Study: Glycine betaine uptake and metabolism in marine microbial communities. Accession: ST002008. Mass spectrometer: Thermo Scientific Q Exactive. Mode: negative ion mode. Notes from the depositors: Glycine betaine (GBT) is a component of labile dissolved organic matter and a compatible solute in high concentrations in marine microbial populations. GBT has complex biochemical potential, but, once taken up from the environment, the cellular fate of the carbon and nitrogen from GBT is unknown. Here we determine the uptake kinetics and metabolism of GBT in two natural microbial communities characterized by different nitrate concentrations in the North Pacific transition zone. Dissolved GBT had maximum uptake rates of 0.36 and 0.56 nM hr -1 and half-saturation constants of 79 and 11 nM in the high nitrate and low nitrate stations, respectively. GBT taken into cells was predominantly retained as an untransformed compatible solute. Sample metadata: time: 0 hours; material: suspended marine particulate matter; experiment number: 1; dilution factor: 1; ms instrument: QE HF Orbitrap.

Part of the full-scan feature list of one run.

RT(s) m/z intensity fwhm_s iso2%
993 214.0800 1.4e5 22 -
994 157.0115 1.4e5 6 -
994 190.9742 1.1e5 9 -
995 227.8285 1.8e5 10 -
996 122.0347 8.8e5 8 -
996 120.0555 7.9e5 11 -
996 175.0617 6.9e5 8 -
996 150.0662 6.3e5 8 -
996 67.0289 3.3e5 8 -
996 76.9867 2.6e5 8 -
996 113.0344 2.1e5 8 -
996 108.0384 2.0e5 6 -
996 203.0933 1.5e5 8 -
996 133.0590 1.4e5 12 -
996 112.0392 1.2e5 8 -
997 101.0232 1.8e5 17 -
997 105.9347 1.7e5 9 -
998 61.1145 8.3e5 15 -
998 60.8694 7.2e5 8 -
998 61.0359 3.3e5 35 -
998 123.0188 1.4e5 10 -
999 110.0429 1.5e5 8 -
1000 256.9108 1.9e5 11 -
1000 108.0555 1.9e5 14 -
1000 140.0455 1.6e5 11 -
1001 198.9555 1.3e5 7 -
1002 206.9519 1.7e5 34 -
1002 265.9101 1.3e5 14 -
1004 227.8313 2.2e5 17 -
1005 162.9591 9.6e4 6 -
1006 118.0399 9.4e5 4 -
1006 157.0510 9.3e5 5 -
1006 90.0085 8.9e5 9 -
1006 160.0507 4.5e5 8 -
1006 210.0781 3.1e5 15 -
1006 89.0133 2.9e5 14 -
1006 161.0823 1.8e5 16 -
1006 115.0289 1.5e5 9 -
1007 115.0752 3.6e5 78 -
1008 222.9145 1.4e5 8 -
1009 61.0023 4.6e5 6 -
1011 118.0399 6.9e5 6 -
1011 138.0185 9.0e4 5 -
1012 134.0349 9.4e5 6 -
1012 122.0348 8.8e5 6 -
1012 159.0667 8.3e5 8 -
1012 157.0510 7.0e5 6 -
1012 186.0778 5.9e5 6 -
1012 138.0662 4.1e5 15 -
1012 61.0268 2.5e5 36 -
1012 96.0079 2.4e5 12 -
1013 129.0909 1.3e5 23 -
1014 227.8277 2.0e5 45 -
1014 61.9982 1.9e5 6 -
1014 105.9347 1.5e5 18 -
1014 214.9332 1.1e5 7 -
1016 136.0505 9.7e5 4 -
1016 173.0460 3.7e5 30 -
1016 242.1043 1.8e5 11 -
1016 72.9918 1.5e5 9 -
1016 128.0341 9.8e4 6 -
1016 81.0445 6.4e5 26 -
1016 124.0505 5.1e5 9 -
1016 137.0345 3.7e5 10 -
1016 114.0184 3.2e5 8 -
1016 152.0456 2.5e5 15 -
1016 165.0773 2.2e5 19 -
1016 150.0299 1.9e5 10 -
1016 61.0367 1.7e5 14 -
1016 149.0346 1.2e5 7 -
1017 95.0239 5.9e5 10 -
1017 108.0191 4.7e5 12 -
1017 67.0289 2.4e5 18 -
1017 138.0186 1.4e5 4 -
1017 211.0733 1.0e5 8 -
1018 159.0667 8.9e5 7 -
1018 175.0617 8.2e5 6 -
1018 186.0778 8.1e5 6 -
1018 187.0618 7.1e5 6 -
1018 162.0664 7.0e5 7 -
1018 189.0774 6.7e5 6 -
1018 93.0081 6.3e5 16 -
1018 116.0242 6.0e5 14 -
1018 177.0773 6.0e5 9 -
1018 172.0621 6.0e5 9 -
1018 160.0507 5.8e5 11 -
1018 121.0396 5.7e5 6 -
1018 202.0729 5.6e5 5 -
1018 149.0458 5.2e5 10 -
1018 119.0239 5.0e5 12 -
1018 144.0556 4.9e5 6 -
1018 201.0776 4.9e5 7 -
1018 146.0349 4.5e5 11 -
1018 198.0778 4.5e5 7 -
1018 216.0887 4.5e5 15 -
1018 161.0459 4.2e5 25 -
1018 146.0713 3.9e5 17 -
1018 156.0557 3.8e5 11 -
1018 184.0621 3.8e5 10 -
1018 135.0553 3.6e5 12 -
